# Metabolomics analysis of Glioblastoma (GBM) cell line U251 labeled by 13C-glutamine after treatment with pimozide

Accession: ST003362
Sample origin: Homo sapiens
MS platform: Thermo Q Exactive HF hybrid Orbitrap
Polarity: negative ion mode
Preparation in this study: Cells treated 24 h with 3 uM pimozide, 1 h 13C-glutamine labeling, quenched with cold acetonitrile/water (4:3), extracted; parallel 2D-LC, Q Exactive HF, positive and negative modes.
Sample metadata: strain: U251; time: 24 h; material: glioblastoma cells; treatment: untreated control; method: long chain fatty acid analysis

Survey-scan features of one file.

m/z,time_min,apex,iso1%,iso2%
196.026,18.05,2.3e5,-,-
622.247,18.05,6.6e4,-,-
389.343,18.10,2.7e5,29,8
734.536,18.10,9.0e4,45,-
712.296,18.11,1.1e5,-,-
771.532,18.11,1.0e5,-,-
508.475,18.12,6.3e4,37,-
776.541,18.12,3.4e5,-,-
655.160,18.12,2.3e5,61,45
239.060,18.12,1.1e5,-,-
351.327,18.13,9.8e4,-,-
777.546,18.18,1.1e5,-,-
764.541,18.19,6.1e4,-,-
736.494,18.19,2.6e5,45,15
786.530,18.20,8.6e4,51,-
794.563,18.24,7.1e4,51,-
411.348,18.26,5.9e4,27,-
580.216,18.27,1.6e5,25,-
465.305,18.27,3.7e5,31,8
552.464,18.29,8.2e4,38,-
758.583,18.32,3.0e5,47,-
640.627,18.32,1.1e5,48,12
654.642,18.32,8.7e4,45,-
778.556,18.32,5.8e4,-,-
383.354,18.34,1.5e5,-,-
415.359,18.37,9.0e4,31,-
747.531,18.40,1.0e5,47,-
577.485,18.40,8.5e4,43,14
446.377,18.43,6.5e4,-,-
775.535,18.46,2.9e5,-,-
789.551,18.46,1.8e5,-,-
554.481,18.48,7.1e4,41,-
385.333,18.48,1.1e5,28,-
426.368,18.50,1.0e5,15,-
425.364,18.50,3.7e5,-,-
762.516,18.50,1.1e5,47,-
465.432,18.54,2.7e5,33,6
773.549,18.59,6.7e4,-,-
411.348,18.61,1.6e5,28,-
762.511,18.65,1.3e5,46,14
720.500,18.66,8.8e4,46,15
712.495,18.71,6.4e4,-,-
688.495,18.72,1.9e5,43,11
367.359,18.73,1.7e5,-,-
551.479,18.74,1.0e5,36,-
568.496,18.74,3.1e5,39,24
736.552,18.79,9.2e4,45,-
391.359,18.80,2.7e5,28,8
788.527,18.85,3.3e5,50,-
650.278,18.85,1.1e5,30,9
664.294,18.85,1.0e5,30,12
439.380,18.87,6.6e4,33,-
764.534,18.89,6.2e4,-,-
580.496,18.94,3.7e5,39,17
594.511,18.94,2.2e5,39,18
553.495,18.94,7.5e4,37,-
577.495,18.94,7.3e4,37,25
740.327,18.94,6.9e4,-,-
556.496,18.95,5.8e4,-,-
353.343,18.97,1.6e5,24,-
762.570,18.97,5.8e4,-,-
654.253,19.01,9.4e4,30,-
608.247,19.07,2.4e5,27,9
790.556,19.07,1.7e5,50,17
381.374,19.11,9.9e4,-,-
740.525,19.13,1.4e5,-,-
472.347,19.13,6.5e4,32,-
741.528,19.15,6.9e4,-,-
762.569,19.16,1.2e5,48,-
580.495,19.16,1.2e5,35,-
594.511,19.16,7.5e4,36,22
776.586,19.16,6.1e4,-,-
582.507,19.17,5.4e4,-,-
568.496,19.17,5.7e4,39,-
788.587,19.18,6.5e4,48,-
748.532,19.25,3.6e5,51,14
792.579,19.27,2.3e5,48,15
596.527,19.32,5.7e4,39,-
582.511,19.33,8.4e4,44,-
277.181,19.34,8.5e4,-,-
453.395,19.37,7.2e4,27,-
446.968,19.40,7.3e4,-,-
313.079,19.42,1.5e5,28,15
774.548,19.42,1.3e5,50,18
729.180,19.42,1.1e5,73,58
239.060,19.42,8.8e4,18,-
750.539,19.43,8.4e4,24,-
537.489,19.46,5.7e4,38,-
766.542,19.46,1.4e5,-,-
767.545,19.47,6.9e4,30,-
393.374,19.50,2.0e5,30,10
446.969,19.51,1.6e5,8,-
330.981,19.56,1.3e5,-,-
596.527,19.56,3.3e5,41,24
692.326,19.56,2.3e5,32,12
678.311,19.56,1.7e5,33,11
579.511,19.56,1.1e5,43,-
717.529,19.57,1.9e5,-,-
792.558,19.65,2.8e5,52,15
473.283,19.71,2.1e5,31,-
